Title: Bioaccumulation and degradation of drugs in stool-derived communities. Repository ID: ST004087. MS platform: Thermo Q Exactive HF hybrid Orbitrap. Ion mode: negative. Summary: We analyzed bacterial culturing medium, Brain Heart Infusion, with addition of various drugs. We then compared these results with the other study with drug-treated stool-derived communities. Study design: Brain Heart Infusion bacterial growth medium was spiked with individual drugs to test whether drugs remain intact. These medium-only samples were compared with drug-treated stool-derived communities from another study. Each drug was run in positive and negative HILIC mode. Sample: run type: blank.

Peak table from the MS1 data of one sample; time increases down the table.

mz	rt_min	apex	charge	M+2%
223.0197	2.28	6.4e4	-	-
273.0170	2.28	5.3e4	-	-
259.0013	2.28	4.9e4	-	-
271.0214	2.28	4.4e4	-	-
264.9473	2.28	4.2e4	-	-
289.0120	2.28	4.1e4	-	-
301.0117	2.28	3.5e4	-	-
224.9989	2.28	3.3e4	-	-
77.0035	2.28	3.2e4	-	-
152.9963	2.28	3.1e4	-	-
253.0105	2.28	3.1e4	-	-
365.0242	2.28	2.5e4	-	-
126.0301	2.28	2.3e4	-	-
273.8913	2.28	2.2e4	-	-
422.0321	2.29	1.6e5	-	-
207.1074	2.29	1.4e5	-	-
333.9870	2.29	1.2e5	-	-
549.9575	2.29	1.1e5	-	-
226.9782	2.29	1.0e5	-	-
232.9315	2.29	8.3e4	-	-
335.9839	2.29	8.2e4	-	-
353.0377	2.29	6.9e4	-	-
412.0031	2.29	5.7e4	-	-
539.9291	2.29	5.3e4	-	-
130.9918	2.29	5.3e4	-	-
226.9947	2.29	4.9e4	-	-
208.9732	2.29	4.8e4	-	-
191.0134	2.29	4.4e4	-	-
305.0233	2.29	4.2e4	-	-
323.0137	2.29	4.1e4	-	-
251.0206	2.29	4.0e4	-	-
175.9808	2.29	4.0e4	-	-
337.0295	2.29	3.6e4	-	-
175.0014	2.29	3.5e4	-	-
171.0069	2.29	3.4e4	-	-
236.9992	2.29	3.0e4	-	-
124.9542	2.29	3.0e4	-	-
233.9301	2.29	2.9e4	-	-
84.9898	2.29	2.8e4	-	-
335.0338	2.29	2.7e4	-	-
204.9927	2.29	2.6e4	-	-
319.0388	2.29	2.4e4	-	-
111.0063	2.29	2.3e4	-	-
149.0238	2.29	2.1e4	-	-
109.0400	2.29	2.0e4	-	-
292.0758	2.30	8.5e4	-	-
352.0493	2.30	5.2e4	-	-
438.0057	2.30	5.1e4	-	-
499.9751	2.30	4.1e4	-	-
291.0076	2.30	4.1e4	-	-
325.1846	2.30	3.9e4	-	-
139.9982	2.30	3.5e4	-	-
153.0299	2.30	2.2e4	-	-
255.0263	2.30	4.0e4	-	-
287.0327	2.30	2.7e4	-	-
283.0210	2.30	2.5e4	-	-
449.0240	2.30	2.5e4	-	-
142.9953	2.30	2.2e4	-	-
163.0395	2.30	2.1e4	-	-
142.9811	2.31	7.6e4	-	-
333.0181	2.31	3.3e4	-	-
143.0707	2.31	3.1e4	-	-
125.0048	2.31	2.6e4	-	-
141.0161	2.31	2.1e4	-	-
197.9627	2.31	1.0e5	-	-
424.7972	2.31	8.9e4	-	-
241.0105	2.31	6.3e4	-	-
250.8841	2.31	5.3e4	-	-
462.8048	2.31	2.2e4	-	-
414.7684	2.32	4.9e4	-	-
400.7918	2.32	4.7e4	-	-
275.9060	2.32	2.8e4	-	-
339.0089	2.32	2.6e4	-	-
313.0316	2.32	2.5e4	-	-
128.0085	2.32	2.3e4	-	-
118.9300	2.32	2.1e4	-	-
112.9628	2.32	2.0e5	-	-
90.9869	2.32	8.3e4	-	-
61.9783	2.32	4.9e4	-	-
276.0174	2.32	4.5e4	-	-
342.8352	2.32	3.8e4	-	-
454.8290	2.32	3.6e4	-	-
189.8097	2.32	2.4e4	-	-
90.0269	2.32	2.0e4	-	-
380.8089	2.33	3.5e4	-	-
335.8621	2.33	3.3e4	-	-
179.9022	2.33	3.3e4	-	-
478.7789	2.33	2.3e4	-	-
127.8807	2.33	2.2e4	-	-
378.8097	2.33	1.7e5	-	-
406.8278	2.33	4.1e4	-	-
472.8338	2.33	4.0e4	-	-
484.7706	2.33	3.8e4	-	-
554.7535	2.33	3.6e4	-	-
488.8075	2.33	2.9e4	-	-
178.0504	2.33	2.1e4	-	-
128.0610	2.33	2.0e4	-	-
197.8894	2.34	2.0e5	-	-
385.8451	2.34	9.0e4	-	-
332.8045	2.34	8.8e4	-	-
190.9747	2.34	6.4e4	-	-
476.7374	2.34	6.3e4	-	-
307.8560	2.34	6.3e4	-	-
153.8993	2.34	5.6e4	-	-
207.9309	2.34	5.1e4	-	-
492.7321	2.34	4.8e4	-	-
137.9095	2.34	2.8e4	-	-
256.9205	2.34	2.8e4	-	-
105.9350	2.34	2.5e4	-	-
318.7981	2.34	2.2e4	-	-
123.0191	2.34	1.9e4	-	-
239.8713	2.34	1.9e4	-	-
138.9061	2.35	2.0e5	-	-
502.7613	2.35	7.6e4	-	-
249.0953	2.35	5.2e4	-	-
134.9137	2.35	4.6e4	-	-
478.7349	2.35	3.4e4	-	-
162.8304	2.35	3.4e4	-	-
199.0972	2.35	3.3e4	-	-
456.7553	2.35	2.7e4	-	-
115.0028	2.35	2.5e4	-	-
118.0402	2.35	2.3e4	-	-
160.8384	2.35	7.5e4	-	-
374.8172	2.35	5.5e4	-	-
192.9325	2.35	5.2e4	-	-
364.8722	2.35	4.8e4	-	-
239.0664	2.35	4.7e4	-	-
488.7661	2.35	4.4e4	-	-
187.9284	2.35	3.6e4	-	-
472.7610	2.35	3.4e4	-	-
77.0035	2.35	2.8e4	-	-
357.8257	2.35	2.2e4	-	-
326.8302	2.36	1.6e5	-	-
207.9183	2.36	1.3e5	-	-
358.8465	2.36	1.2e5	-	-
94.9162	2.36	5.8e4	-	-
328.8117	2.36	5.3e4	-	-
487.7676	2.36	4.1e4	-	-
389.8104	2.36	3.6e4	-	-
162.8466	2.36	3.4e4	-	-
348.8178	2.36	2.9e4	-	-
181.8992	2.36	2.8e4	-	-
187.8141	2.36	2.8e4	-	-
508.7094	2.36	2.6e4	-	-
474.7602	2.36	2.4e4	-	-
73.0286	2.36	1.9e4	-	-
144.9426	2.36	1.9e5	-	-
220.9877	2.36	8.9e4	-	-
160.8798	2.36	7.8e4	-	-
162.8779	2.36	7.0e4	-	-
482.7897	2.36	6.8e4	-	-
408.7848	2.36	5.5e4	-	-
586.6911	2.36	4.0e4	-	-
328.8274	2.36	3.6e4	-	-
89.0043	2.36	3.1e4	-	-
135.0099	2.36	3.1e4	-	-
379.8107	2.36	2.4e4	-	-
181.9030	2.36	2.4e4	-	-
353.8487	2.36	2.2e4	-	-
164.7978	2.36	2.1e4	-	-
146.0242	2.36	2.0e4	-	-
160.8056	2.37	6.4e4	-	-
342.8357	2.37	3.6e4	-	-
384.8463	2.37	1.7e5	-	-
242.9068	2.37	5.9e4	-	-
84.0081	2.37	3.8e4	-	-
385.8329	2.37	2.6e4	-	-
96.7102	2.37	2.2e4	-	-
486.7664	2.38	1.6e5	-	-
190.9775	2.38	7.4e4	-	-
163.9282	2.38	4.7e4	-	-
240.1037	2.38	3.4e4	-	-
518.7378	2.38	3.4e4	-	-
467.7872	2.38	2.1e4	-	-
189.9357	2.38	2.0e4	-	-
349.8672	2.39	1.2e5	-	-
338.8406	2.39	9.6e4	-	-
191.9280	2.39	7.1e4	-	-
334.8635	2.39	5.6e4	-	-
103.9194	2.39	5.2e4	-	-
337.8612	2.39	4.0e4	-	-
233.9707	2.39	3.3e4	-	-
417.8049	2.39	3.2e4	-	-
244.9855	2.39	2.8e4	-	-
126.0301	2.39	2.0e4	-	-
388.8418	2.39	1.7e5	-	-
342.8244	2.39	8.6e4	-	-
190.8797	2.39	7.7e4	-	-
404.8464	2.39	4.9e4	-	-
190.9177	2.39	3.5e4	-	-
403.8315	2.39	2.8e4	-	-
324.8348	2.39	2.5e4	-	-
332.8494	2.39	2.3e4	-	-
180.8546	2.39	2.1e4	-	-
418.8134	2.40	1.8e5	1	-
191.9317	2.40	1.2e5	-	-
410.8120	2.40	2.8e4	-	-
274.8800	2.40	2.7e4	-	-
112.9631	2.40	2.1e5	-	-
367.8629	2.40	8.2e4	-	-
